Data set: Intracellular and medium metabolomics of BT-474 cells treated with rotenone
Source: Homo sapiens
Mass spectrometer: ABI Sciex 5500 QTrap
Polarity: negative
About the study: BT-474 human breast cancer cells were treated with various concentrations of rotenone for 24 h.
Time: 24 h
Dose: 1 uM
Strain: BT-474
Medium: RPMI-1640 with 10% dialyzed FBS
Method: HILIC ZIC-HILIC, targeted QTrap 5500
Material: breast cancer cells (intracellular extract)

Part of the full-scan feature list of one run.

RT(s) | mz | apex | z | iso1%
45 | 227.202 | 3.8e3 | - | -
84 | 255.230 | 4.8e5 | - | -
92 | 253.217 | 9.4e4 | - | -
92 | 269.249 | 2.7e4 | - | -
95 | 227.202 | 3.6e4 | - | -
96 | 78.960 | 7.2e3 | - | -
96 | 78.960 | 6.2e3 | - | -
97 | 78.960 | 6.1e3 | - | -
98 | 93.035 | 4.8e5 | - | -
98 | 195.045 | 3.2e5 | - | -
102 | 88.052 | 4.1e4 | - | -
165 | 93.035 | 2.9e6 | - | -
165 | 195.045 | 1.8e6 | - | -
166 | 88.052 | 1.6e6 | - | -
166 | 59.014 | 8.7e5 | - | -
166 | 73.030 | 5.4e5 | - | -
166 | 78.960 | 1.2e4 | - | -
166 | 78.960 | 1.0e4 | - | -
168 | 78.960 | 1.1e4 | - | -
187 | 71.014 | 1.1e6 | - | -
188 | 87.009 | 7.5e5 | - | -
208 | 78.960 | 1.4e3 | - | -
230 | 147.045 | 1.5e6 | - | -
233 | 78.960 | 5.4e2 | - | -
241 | 78.960 | 5.6e2 | - | -
247 | 44.998 | 8.4e5 | - | -
251 | 78.960 | 1.4e3 | - | -
257 | 78.960 | 2.0e3 | - | -
259 | 78.960 | 1.0e3 | - | -
264 | 78.960 | 8.5e2 | - | -
266 | 78.960 | 1.1e4 | - | -
268 | 408.011 | 1.2e3 | - | -
270 | 408.011 | 1.4e3 | - | -
272 | 78.960 | 1.1e4 | - | -
284 | 78.960 | 2.6e4 | - | -
284 | 408.011 | 1.1e4 | - | -
298 | 78.960 | 2.0e5 | - | -
298 | 408.011 | 9.6e3 | - | -
301 | 78.960 | 2.3e5 | - | -
301 | 408.011 | 1.5e4 | - | -
303 | 408.011 | 1.6e4 | - | -
304 | 78.960 | 1.9e5 | - | -
306 | 408.011 | 6.7e3 | - | -
307 | 78.960 | 8.8e4 | - | -
314 | 87.009 | 1.5e4 | - | -
316 | 408.011 | 7.4e2 | - | -
320 | 408.011 | 1.9e3 | - | -
322 | 78.960 | 4.8e3 | - | -
325 | 78.960 | 8.3e3 | - | -
325 | 408.011 | 3.3e3 | - | -
326 | 78.960 | 1.2e4 | - | -
327 | 408.011 | 1.2e4 | - | -
330 | 78.960 | 6.7e4 | - | -
331 | 408.011 | 2.7e4 | - | -
333 | 78.960 | 1.1e5 | - | -
333 | 408.011 | 4.9e4 | - | -
333 | 79.957 | 1.0e3 | - | -
336 | 78.960 | 1.9e5 | - | -
336 | 408.011 | 6.5e4 | - | -
338 | 78.960 | 1.6e5 | - | -
338 | 408.011 | 7.1e4 | - | -
340 | 78.960 | 9.3e4 | - | -
342 | 78.960 | 5.9e4 | - | -
343 | 408.011 | 1.5e4 | - | -
347 | 78.960 | 1.7e4 | - | -
347 | 99.009 | 1.5e3 | - | -
348 | 78.960 | 1.1e4 | - | -
354 | 78.960 | 4.3e3 | - | -
355 | 120.012 | 2.4e4 | - | -
355 | 78.960 | 4.4e3 | - | -
356 | 78.960 | 4.4e3 | - | -
361 | 408.011 | 1.6e3 | - | -
363 | 78.960 | 4.8e3 | - | -
365 | 78.960 | 2.8e3 | - | -
366 | 78.960 | 1.4e4 | - | -
368 | 272.900 | 4.3e5 | - | -
368 | 408.011 | 4.4e3 | - | -
369 | 78.960 | 3.2e4 | - | -
373 | 78.960 | 2.9e4 | - | -
373 | 78.960 | 1.1e4 | - | -
375 | 88.040 | 3.6e6 | - | -
376 | 78.960 | 1.1e5 | - | -
377 | 88.040 | 4.2e6 | - | -
379 | 408.011 | 4.7e4 | - | -
380 | 78.960 | 1.7e5 | - | -
381 | 88.040 | 3.7e6 | - | -
381 | 408.011 | 7.2e4 | - | -
382 | 78.960 | 2.0e5 | - | -
383 | 102.056 | 8.5e6 | - | -
383 | 128.035 | 3.4e6 | - | -
384 | 78.960 | 1.8e5 | - | -
384 | 408.011 | 6.5e4 | - | -
389 | 79.957 | 8.0e6 | - | -
389 | 78.960 | 5.9e4 | - | -
390 | 408.011 | 2.4e4 | - | -
394 | 408.011 | 5.5e3 | - | -
396 | 88.040 | 3.3e6 | - | -
397 | 115.004 | 7.9e5 | - | -
398 | 78.960 | 8.4e3 | - | -
400 | 88.040 | 3.7e6 | - | -
401 | 115.004 | 7.0e5 | - | -
401 | 78.960 | 4.8e3 | - | -
402 | 87.009 | 7.4e3 | - | -
403 | 74.007 | 1.3e3 | - | -
403 | 408.011 | 1.2e3 | - | -
404 | 78.960 | 4.0e3 | - | -
406 | 78.960 | 3.6e3 | - | -
407 | 71.014 | 4.7e4 | - | -
411 | 78.960 | 3.2e3 | - | -
413 | 71.014 | 4.0e4 | - | -
414 | 73.033 | 2.4e4 | - | -
414 | 99.009 | 3.5e3 | - | -
421 | 408.011 | 8.2e2 | - | -
424 | 71.014 | 5.2e4 | - | -
426 | 102.056 | 2.2e4 | - | -
429 | 71.014 | 5.3e4 | - | -
429 | 78.960 | 3.4e3 | - | -
430 | 115.004 | 1.6e4 | - | -
431 | 120.012 | 6.8e5 | - | -
431 | 74.007 | 1.9e5 | - | -
431 | 78.960 | 2.1e3 | - | -
435 | 408.011 | 9.2e2 | - | -
436 | 78.960 | 4.2e3 | - | -
437 | 408.011 | 3.1e2 | - | -
438 | 78.960 | 1.9e3 | - | -
439 | 78.960 | 2.6e3 | - | -
446 | 79.957 | 3.0e3 | - | -
447 | 115.004 | 3.5e6 | - | -
448 | 71.014 | 1.3e6 | - | -
448 | 71.014 | 3.0e5 | - | -
455 | 99.009 | 2.5e3 | - | -
455 | 408.011 | 8.2e2 | - | -
459 | 78.960 | 1.6e3 | - | -
463 | 78.960 | 1.5e3 | - | -
465 | 88.040 | 1.1e4 | - | -
467 | 78.960 | 2.8e3 | - | -
475 | 408.011 | 1.2e3 | - | -
476 | 78.960 | 1.5e3 | - | -
479 | 426.020 | 1.0e3 | - | -
481 | 408.011 | 2.0e3 | - | -
483 | 78.960 | 1.7e3 | - | -
488 | 78.960 | 1.7e3 | - | -
493 | 71.014 | 4.5e4 | - | -
498 | 78.960 | 1.6e3 | - | -
500 | 99.009 | 1.8e3 | - | -
505 | 74.007 | 1.2e3 | - | -
527 | 78.960 | 1.9e3 | - | -
530 | 78.960 | 1.3e3 | - | -
532 | 111.009 | 4.6e5 | - | -
549 | 173.009 | 4.3e4 | - | -
767 | 131.083 | 4.2e6 | - | -
767 | 156.078 | 2.8e5 | - | -
907 | 156.078 | 2.0e2 | - | -
